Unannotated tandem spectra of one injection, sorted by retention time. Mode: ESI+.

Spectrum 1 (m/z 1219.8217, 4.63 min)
408.2824[57]
407.2792[490]
390.2722[63]
389.2686[667]
372.2622[46]
371.2582[437]
354.2512[101]
353.2477[1000]
335.2365[289]
325.2521[38]
317.2260[78]
307.2415[156]
271.1687[144]
253.1585[74]
245.1535[79]
243.1378[154]
235.1488[50]
227.1432[33]

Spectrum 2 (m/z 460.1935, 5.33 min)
414.1623[169]
409.1568[104]
396.1516[52]
392.1494[64]
391.1464[1000]
373.1355[152]
337.1116[34]
205.1225[29]
166.0946[21]
165.0911[141]
109.1013[24]
95.0855[36]
93.0699[20]
85.0285[25]
81.0700[38]

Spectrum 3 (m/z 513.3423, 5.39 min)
165.0911[351]
145.1014[352]
135.0805[440]
131.0857[366]
121.1012[541]
121.0647[348]
119.0857[409]
109.1011[416]
107.0856[498]
105.0699[369]
95.0855[941]
93.0699[502]
89.0598[606]
86.0965[574]
85.0284[415]
81.0699[1000]
69.0701[536]
67.0546[466]

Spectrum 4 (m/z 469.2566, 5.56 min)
469.2523[149]
415.2816[61]
374.2777[52]
373.2740[121]
356.2669[452]
355.2635[1000]
337.2521[68]
319.2420[48]
245.1535[60]
213.1640[68]
199.1479[47]
161.1349[47]
159.1193[79]
147.1191[56]
145.1035[63]
133.1035[50]
107.0876[48]
95.0875[49]

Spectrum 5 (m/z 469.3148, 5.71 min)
469.3154[590]
415.2829[970]
397.2729[678]
355.2630[657]
165.0909[576]
147.1169[539]
145.1010[483]
135.1168[563]
133.1012[576]
121.1012[611]
119.0854[577]
109.1011[551]
107.0855[630]
95.0855[915]
93.0699[661]
85.0285[979]
81.0700[1000]
67.0545[517]

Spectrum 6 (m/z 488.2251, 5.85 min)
442.1934[114]
437.1878[105]
424.1824[59]
420.1807[75]
419.1774[1000]
402.1701[46]
401.1670[592]
383.1557[75]
365.1434[56]
291.1951[22]
231.1744[23]

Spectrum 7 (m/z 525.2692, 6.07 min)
525.2640[1000]
465.2434[638]
405.2234[506]
345.2036[393]
203.1760[249]
161.1293[159]
147.1137[229]
135.1138[121]
133.0983[208]
121.0984[246]
119.0828[168]
109.0986[154]
107.0829[161]
105.0674[126]
95.0831[243]
93.0675[149]
81.0679[184]
79.0523[93]

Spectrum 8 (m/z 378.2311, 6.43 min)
378.2324[32]
356.2191[39]
355.2156[489]
338.2079[80]
337.2046[1000]
320.1973[40]
319.1940[569]
180.1828[34]
179.1794[23]
124.1201[36]
123.1167[49]
110.1045[33]
109.1012[61]
97.1012[33]
96.0888[22]
95.0855[40]
83.0856[24]
81.0700[30]

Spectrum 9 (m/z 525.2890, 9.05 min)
525.2880[1000]
357.6529[25]
320.8634[56]
259.7547[30]
252.8761[221]
227.2009[103]
203.1792[26]
184.8891[362]
175.2187[28]
139.9617[25]
103.1155[21]
54.0510[19]
51.0698[20]

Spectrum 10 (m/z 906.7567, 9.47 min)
325.3113[77]
312.2980[86]
311.2939[891]
298.2816[51]
297.2782[1000]
283.2620[97]
117.0912[40]
115.0757[20]
89.0596[21]
81.0700[25]
59.0496[163]
57.0703[38]
57.0339[41]

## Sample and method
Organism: Homo sapiens
Mass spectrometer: Q Exactive
Study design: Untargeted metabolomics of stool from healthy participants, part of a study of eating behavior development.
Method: C18 RP-UHPLC, Q Exactive, positive mode
Extract: ethanol-water (9:1)
Clinical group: healthy
Material: stool
Dataset: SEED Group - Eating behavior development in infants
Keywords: Metabolomics
Repository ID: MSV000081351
